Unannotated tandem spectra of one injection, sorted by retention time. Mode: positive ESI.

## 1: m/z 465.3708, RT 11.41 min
109.1024 [8]
135.1107 [9]
147.1183 [10]
180.0678 [8]
190.0907 [8]
204.1294 [9]
208.1671 [9]
321.2942 [9]
410.2086 [8]
433.3475 [10]
435.3612 [10]
463.2837 [14]
463.3508 [244]
465.3707 [1000]

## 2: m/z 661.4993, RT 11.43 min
133.1017 [9]
149.1344 [12]
160.1208 [9]
176.0834 [9]
351.1825 [10]
599.2345 [9]
630.7903 [10]
641.4774 [9]
658.4758 [35]
658.5417 [17]
659.3463 [12]
659.4835 [25]
659.5444 [13]
661.5005 [1000]

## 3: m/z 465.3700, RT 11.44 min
424.3287 [7]
433.3361 [6]
435.3633 [22]
436.4107 [6]
462.3563 [7]
463.2327 [5]
463.3508 [111]
465.3700 [1000]

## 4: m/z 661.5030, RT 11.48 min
95.0882 [13]
123.1186 [18]
301.2162 [14]
341.3013 [13]
343.1908 [13]
453.3324 [13]
500.6628 [14]
607.3941 [18]
607.4167 [21]
658.4730 [38]
658.5598 [17]
659.3803 [19]
659.4899 [119]
661.4999 [1000]

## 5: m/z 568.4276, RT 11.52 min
121.0965 [111]
147.1197 [119]
157.1000 [110]
175.1491 [123]
185.1340 [104]
187.1464 [119]
253.2172 [121]
299.2585 [148]
338.2626 [105]
430.3202 [138]
476.3697 [167]
477.3628 [136]
565.4353 [96]
568.4261 [1000]

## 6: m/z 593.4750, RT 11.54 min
165.0891 [35]
193.1957 [32]
235.2115 [41]
295.2247 [48]
299.2598 [69]
318.2150 [38]
321.2401 [48]
322.2473 [48]
590.4214 [92]
590.4736 [84]
591.3615 [62]
591.4258 [122]
591.4554 [107]
593.4729 [1000]

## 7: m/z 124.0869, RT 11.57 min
78.0358 [40]
124.0873 [1000]

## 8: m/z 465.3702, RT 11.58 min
109.1045 [79]
123.0417 [83]
130.0800 [58]
226.1898 [90]
254.1448 [60]
268.3010 [60]
279.3032 [88]
381.3141 [66]
417.2946 [77]
417.3384 [314]
418.3388 [60]
463.3437 [385]
463.3644 [348]
465.3697 [1000]

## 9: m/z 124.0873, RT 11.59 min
83.0579 [16]
124.0872 [1000]

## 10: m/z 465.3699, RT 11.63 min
123.0462 [55]
202.1188 [54]
205.1512 [49]
212.8682 [41]
217.1022 [40]
253.1426 [48]
265.0606 [39]
297.2715 [46]
417.3434 [83]
427.3403 [41]
428.3569 [39]
463.3079 [49]
463.3544 [256]
465.3703 [1000]

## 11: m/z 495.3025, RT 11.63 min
85.1016 [16]
96.0438 [19]
109.0999 [14]
112.0762 [18]
121.0614 [19]
135.0523 [19]
184.0764 [24]
199.0637 [18]
226.1227 [36]
328.2641 [21]
373.2036 [21]
450.3605 [19]
492.3813 [15]
495.3021 [1000]

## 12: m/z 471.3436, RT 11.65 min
111.1162 [72]
173.0835 [107]
188.1054 [113]
216.1421 [127]
249.0677 [126]
305.1304 [191]
361.1920 [429]
362.1973 [103]
415.2421 [73]
417.2529 [254]
458.3168 [102]
468.3492 [326]
469.3495 [240]
471.3418 [1000]

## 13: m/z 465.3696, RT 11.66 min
123.0422 [31]
139.0753 [39]
151.1447 [32]
173.1340 [32]
184.0702 [44]
188.1071 [43]
198.1291 [31]
336.2567 [33]
417.3315 [36]
462.3903 [43]
463.2939 [50]
463.3495 [243]
463.5456 [33]
465.3711 [1000]

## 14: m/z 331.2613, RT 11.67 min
83.0840 [66]
99.1177 [88]
136.1103 [69]
147.0768 [52]
207.1239 [121]
240.2706 [62]
266.0906 [47]
276.2054 [45]
287.2403 [64]
289.6906 [102]
312.2926 [66]
317.3033 [71]
329.1716 [57]
331.2607 [1000]

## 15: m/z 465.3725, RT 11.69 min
164.1511 [49]
171.1171 [72]
189.0937 [66]
217.1510 [63]
225.0460 [84]
259.1597 [65]
407.0775 [55]
414.5102 [55]
417.3435 [138]
432.2353 [58]
447.2903 [52]
463.2941 [54]
463.3520 [475]
465.3675 [1000]

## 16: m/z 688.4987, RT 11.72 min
106.0650 [455]
356.2607 [113]
384.2931 [282]
390.2618 [111]
545.4603 [210]
546.4620 [96]
551.5038 [135]
552.5219 [104]
552.5444 [135]
685.3383 [95]
685.4392 [898]
686.4383 [688]
686.8064 [154]
688.4995 [1000]

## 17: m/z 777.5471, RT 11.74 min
184.0747 [190]
212.1647 [30]
365.2662 [129]
391.2770 [53]
435.2750 [107]
436.2751 [43]
480.2802 [36]
481.2845 [31]
496.2637 [30]
774.5383 [44]
775.3910 [31]
775.5041 [26]
775.5824 [53]
777.5521 [1000]

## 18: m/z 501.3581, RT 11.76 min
137.0636 [28]
148.0150 [114]
166.0237 [60]
195.0721 [22]
196.1858 [21]
417.3770 [27]
476.8542 [21]
481.4531 [24]
493.9725 [24]
498.3174 [32]
498.4048 [63]
499.3144 [53]
499.3833 [52]
501.3565 [1000]

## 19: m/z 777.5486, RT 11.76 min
161.1363 [75]
184.0756 [232]
339.2945 [41]
349.2750 [41]
365.2644 [217]
391.2797 [96]
435.2627 [147]
436.2727 [60]
756.5392 [36]
774.5347 [45]
774.5924 [35]
775.5283 [42]
775.5837 [47]
777.5470 [1000]

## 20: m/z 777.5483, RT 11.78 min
126.0210 [56]
184.0742 [347]
365.2612 [94]
391.2772 [83]
392.2796 [42]
435.2648 [138]
480.2807 [86]
648.9887 [44]
774.5483 [68]
774.6022 [63]
775.4736 [45]
775.5043 [47]
775.5640 [66]
777.5522 [1000]

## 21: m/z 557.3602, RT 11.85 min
135.1139 [36]
286.1217 [41]
351.1498 [32]
352.1684 [54]
377.1923 [36]
405.2087 [37]
418.2058 [41]
419.2206 [133]
420.2264 [116]
428.2915 [50]
433.2359 [51]
489.3008 [78]
555.4125 [55]
557.3631 [1000]

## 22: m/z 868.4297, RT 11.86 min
501.3705 [52]
561.3920 [72]
562.3870 [42]
563.3661 [34]
622.4105 [80]
623.4173 [45]
624.3851 [76]
625.3858 [28]
668.3773 [35]
806.4268 [113]
807.4414 [49]
808.4390 [37]
824.4419 [56]
868.4269 [1000]

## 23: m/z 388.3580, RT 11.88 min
105.0655 [120]
106.0757 [95]
107.9725 [52]
122.0989 [207]
149.0254 [80]
176.1122 [77]
251.1975 [80]
278.1508 [57]
284.3046 [65]
288.2391 [50]
323.8515 [77]
386.3394 [82]
386.3840 [67]
388.3552 [1000]

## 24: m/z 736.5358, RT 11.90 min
184.0747 [131]
264.2708 [45]
282.2788 [252]
283.2819 [46]
300.2883 [88]
554.5140 [201]
555.5201 [151]
572.5240 [418]
573.5290 [171]
733.4650 [50]
733.5166 [45]
734.4879 [44]
734.5676 [90]
736.5361 [1000]

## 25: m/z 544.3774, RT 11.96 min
126.1276 [29]
172.0760 [101]
173.0845 [62]
186.0921 [81]
201.1147 [379]
202.1236 [34]
214.1506 [30]
216.1384 [1000]
217.1430 [178]
234.1554 [42]
487.4452 [30]
525.4146 [52]
541.3803 [77]
541.4641 [35]

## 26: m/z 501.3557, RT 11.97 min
218.1536 [31]
281.1334 [13]
307.3029 [20]
316.2514 [19]
343.2802 [16]
375.2887 [243]
376.2426 [16]
376.2905 [34]
457.3669 [16]
498.3524 [14]
498.3987 [15]
498.4555 [15]
499.3752 [22]
501.3548 [1000]

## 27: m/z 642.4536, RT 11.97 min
321.2412 [307]
325.2704 [57]
347.2567 [1000]
348.2598 [189]
349.1667 [90]
350.1719 [69]
404.2233 [82]
472.2864 [158]
473.2924 [62]
624.4402 [315]
625.4524 [84]
639.4591 [58]
640.4609 [51]
642.4595 [313]

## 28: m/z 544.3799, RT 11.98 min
133.1055 [40]
152.1201 [36]
172.0831 [35]
173.0809 [74]
201.1159 [384]
202.1181 [40]
216.1378 [1000]
217.1423 [119]
541.3872 [114]
541.4405 [60]
541.5463 [43]
542.3933 [55]
542.4500 [76]
542.5568 [35]

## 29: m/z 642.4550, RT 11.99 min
321.2411 [379]
322.2433 [80]
325.2756 [38]
347.2554 [1000]
348.2589 [143]
349.1686 [55]
350.1759 [32]
404.2212 [47]
472.2798 [52]
609.4168 [29]
624.4337 [80]
625.4536 [34]
626.4504 [28]
642.4529 [91]

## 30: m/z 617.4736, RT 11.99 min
121.1003 [38]
263.2778 [35]
319.2302 [50]
334.2448 [33]
347.2518 [85]
445.3875 [41]
451.3568 [37]
576.4266 [41]
604.4644 [76]
605.4832 [74]
614.4446 [58]
614.5387 [35]
615.4649 [279]
617.4727 [1000]

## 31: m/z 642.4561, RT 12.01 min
279.2330 [22]
321.2398 [313]
322.2445 [61]
325.2831 [27]
347.2564 [1000]
348.2597 [141]
404.2254 [24]
624.4448 [35]
640.4608 [21]

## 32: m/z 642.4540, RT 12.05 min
216.1435 [41]
218.1530 [41]
279.2322 [50]
321.2411 [341]
322.2411 [72]
347.2560 [1000]
348.2621 [144]
349.2606 [42]
364.1934 [35]
624.4422 [86]
639.4613 [102]
640.4447 [49]
640.4763 [56]
642.4603 [147]

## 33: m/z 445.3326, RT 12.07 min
186.0955 [49]
189.1322 [61]
201.1139 [190]
204.1595 [44]
216.1393 [438]
329.2475 [77]
399.2967 [61]
400.2988 [59]
427.3577 [80]
428.3759 [44]
443.2756 [57]
443.3450 [87]
443.3694 [105]
445.3289 [1000]

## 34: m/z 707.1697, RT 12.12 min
184.0730 [23]
225.0443 [25]
227.0452 [21]
286.0120 [22]
357.0683 [28]
360.0269 [21]
372.1042 [27]
373.0977 [33]
431.0863 [27]
447.1119 [22]
703.5167 [20]
704.5411 [33]
705.5145 [48]
707.1680 [1000]

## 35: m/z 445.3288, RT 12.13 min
123.1163 [92]
149.0931 [141]
171.1148 [109]
183.0931 [130]
191.1111 [95]
201.0682 [137]
201.1193 [148]
216.1367 [211]
223.0603 [95]
399.2864 [120]
425.3776 [225]
443.3068 [134]
443.3435 [257]
445.3258 [1000]

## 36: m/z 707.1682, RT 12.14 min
117.0900 [23]
124.0854 [23]
355.0699 [40]
359.2148 [24]
431.0777 [24]
566.5546 [24]
703.5023 [38]
703.5566 [32]
704.5146 [34]
704.5775 [27]
705.4260 [28]
705.4648 [52]
705.5170 [47]
707.1685 [1000]

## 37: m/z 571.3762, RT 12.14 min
216.1378 [45]
263.2384 [36]
275.1683 [47]
363.1972 [36]
365.1750 [45]
366.1799 [65]
379.1895 [102]
427.2175 [36]
432.2314 [58]
433.2382 [175]
434.2538 [70]
503.3082 [37]
569.4254 [97]
571.3749 [1000]

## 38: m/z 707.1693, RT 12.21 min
184.0714 [83]
301.0591 [123]
373.1004 [111]
564.5156 [100]
566.5486 [220]
703.5092 [237]
703.5543 [202]
704.4679 [93]
704.5138 [90]
704.5519 [187]
705.1744 [85]
705.4523 [208]
705.5212 [246]
707.1664 [1000]

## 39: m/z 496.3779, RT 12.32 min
145.0879 [42]
172.0679 [42]
173.0833 [87]
184.0714 [35]
186.0930 [121]
201.1153 [539]
202.1174 [52]
216.1384 [1000]
217.1432 [108]
226.1240 [36]
494.3672 [105]
494.4723 [39]
494.5671 [279]
496.3750 [193]

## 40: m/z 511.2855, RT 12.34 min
84.0799 [58]
115.0033 [56]
142.9385 [1000]
216.1390 [81]
223.2008 [58]
326.2831 [105]
338.2506 [60]
450.2200 [65]
454.3339 [65]
508.5354 [127]
509.3626 [123]
509.4486 [79]
509.5466 [58]
511.2820 [202]

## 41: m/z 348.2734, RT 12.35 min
79.0573 [66]
106.0662 [1000]
106.1206 [61]
107.0709 [251]
137.0667 [55]
179.1422 [61]
220.8878 [72]
266.1245 [66]
268.1532 [81]
275.1058 [75]
323.9145 [81]
345.2786 [58]
346.2507 [66]
346.3182 [84]

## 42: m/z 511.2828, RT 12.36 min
132.0950 [70]
142.9397 [1000]
152.0746 [62]
159.1220 [56]
203.1290 [64]
215.1323 [62]
230.1572 [88]
256.2692 [96]
270.2148 [70]
493.3283 [62]
508.4097 [85]
508.5383 [83]
509.3560 [56]
511.2902 [124]

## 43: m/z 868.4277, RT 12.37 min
501.3680 [75]
561.3940 [96]
562.3939 [84]
606.3773 [47]
622.4045 [108]
623.4091 [56]
624.3934 [101]
806.4286 [96]
807.4390 [56]
808.4322 [45]
824.4412 [80]
825.4385 [67]
850.4050 [42]
868.4288 [1000]

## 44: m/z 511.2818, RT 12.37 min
142.9376 [1000]
186.0896 [70]
197.0678 [68]
216.1384 [104]
239.2005 [79]
262.1310 [79]
298.2046 [65]
311.2515 [65]
323.2193 [68]
490.4084 [65]
509.3723 [133]
509.4002 [115]
509.5819 [92]
511.2849 [232]

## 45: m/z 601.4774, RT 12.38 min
123.1166 [51]
127.0422 [54]
157.0784 [44]
186.0894 [46]
265.9079 [47]
277.2125 [51]
294.1473 [46]
305.2552 [54]
321.2333 [68]
392.2181 [62]
598.4415 [87]
599.4645 [1000]
599.5554 [53]
601.4760 [905]

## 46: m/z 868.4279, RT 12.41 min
501.3692 [52]
561.3947 [83]
562.3931 [42]
563.3729 [46]
564.3748 [32]
622.4124 [69]
623.4028 [44]
624.3926 [54]
806.4239 [75]
807.4297 [31]
824.4352 [46]
825.4336 [36]
866.6105 [50]
868.4284 [1000]

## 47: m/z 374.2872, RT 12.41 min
96.0462 [48]
106.0653 [1000]
107.0688 [125]
123.0794 [34]
123.0942 [30]
125.1375 [47]
179.1488 [27]
197.1371 [33]
302.2898 [36]
320.2323 [28]
329.2129 [28]
331.2682 [30]
372.0686 [40]
374.2857 [93]

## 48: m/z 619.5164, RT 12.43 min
85.0988 [50]
125.0941 [43]
147.1143 [48]
257.2079 [102]
336.2233 [41]
337.2731 [54]
479.4451 [73]
604.4780 [63]
605.4765 [47]
616.4544 [128]
617.3930 [56]
617.4048 [52]
617.4976 [262]
619.5153 [1000]

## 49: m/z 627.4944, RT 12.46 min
279.2211 [58]
280.2221 [54]
294.2441 [52]
347.2581 [98]
355.0680 [42]
367.2605 [43]
416.2744 [44]
609.4910 [68]
624.4101 [108]
624.4655 [144]
624.7524 [51]
625.3888 [117]
625.4750 [440]
627.4929 [1000]

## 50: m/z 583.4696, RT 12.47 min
265.2832 [30]
297.2639 [33]
332.3022 [35]
352.2161 [42]
443.3590 [33]
497.2806 [30]
508.3688 [32]
539.3330 [47]
550.4694 [36]
580.4474 [56]
581.3649 [29]
581.4564 [66]
581.5027 [149]
583.4705 [1000]

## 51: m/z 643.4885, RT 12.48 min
216.9805 [70]
217.1497 [41]
218.1541 [50]
317.2113 [46]
361.2345 [77]
363.2506 [117]
381.2542 [38]
627.4863 [40]
640.4531 [105]
640.5103 [37]
640.9452 [79]
641.4750 [432]
641.5686 [43]
643.4854 [1000]

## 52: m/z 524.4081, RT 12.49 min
214.1218 [81]
215.1309 [100]
218.1546 [107]
228.1386 [141]
230.1511 [63]
300.2303 [189]
301.2383 [129]
385.2678 [63]
400.2817 [415]
401.2881 [118]
508.3835 [154]
522.3981 [111]
522.5981 [138]
524.4090 [1000]

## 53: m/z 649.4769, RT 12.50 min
109.1033 [29]
128.0320 [26]
254.9581 [32]
256.9477 [28]
264.8404 [32]
509.4545 [152]
510.4636 [68]
562.4362 [39]
631.4575 [70]
646.5093 [138]
646.8992 [28]
647.4573 [94]
647.5195 [256]
649.4762 [1000]

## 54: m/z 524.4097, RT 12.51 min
201.1141 [347]
202.1209 [267]
215.1316 [242]
216.1405 [407]
217.1459 [211]
218.1559 [214]
228.1389 [411]
300.2273 [347]
400.2864 [723]
401.2867 [263]
438.2909 [172]
522.4003 [330]
522.5969 [491]
524.4114 [1000]

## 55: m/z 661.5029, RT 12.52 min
101.0670 [45]
363.2488 [155]
519.3823 [47]
523.4763 [122]
523.5391 [50]
524.4740 [62]
643.5052 [41]
644.4933 [38]
658.4790 [226]
658.5228 [234]
659.3921 [49]
659.5244 [273]
659.5749 [75]
661.5009 [1000]

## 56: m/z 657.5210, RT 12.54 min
174.1028 [49]
204.1051 [58]
252.1807 [60]
358.2754 [86]
363.2513 [99]
401.3170 [65]
492.1909 [56]
637.5933 [50]
654.4273 [68]
654.5082 [103]
654.5525 [88]
655.4728 [170]
655.5160 [185]
657.5162 [1000]

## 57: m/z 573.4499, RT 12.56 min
91.1189 [42]
233.1870 [38]
275.1992 [49]
279.2468 [53]
321.2399 [53]
341.2054 [45]
495.5657 [38]
570.4402 [41]
570.4587 [46]
570.7193 [197]
571.0510 [133]
571.4431 [98]
571.4775 [49]
573.4485 [1000]

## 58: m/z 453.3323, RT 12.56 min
187.0327 [70]
189.0532 [47]
267.8975 [34]
287.1410 [39]
314.2640 [61]
332.2908 [48]
428.1195 [39]
433.3579 [59]
434.2783 [41]
437.3916 [47]
450.4249 [63]
451.1532 [50]
451.3790 [131]
453.3339 [1000]

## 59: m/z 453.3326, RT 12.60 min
98.9859 [59]
127.0156 [75]
154.9902 [59]
183.0413 [110]
187.0341 [263]
188.0370 [59]
190.0477 [65]
205.1126 [67]
226.0571 [56]
286.2651 [62]
308.8610 [83]
343.1583 [65]
407.2632 [81]
453.3323 [1000]

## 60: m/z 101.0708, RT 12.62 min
97.5077 [59]
101.0713 [1000]

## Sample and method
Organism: Mus musculus
Acquired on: maXis
Preparation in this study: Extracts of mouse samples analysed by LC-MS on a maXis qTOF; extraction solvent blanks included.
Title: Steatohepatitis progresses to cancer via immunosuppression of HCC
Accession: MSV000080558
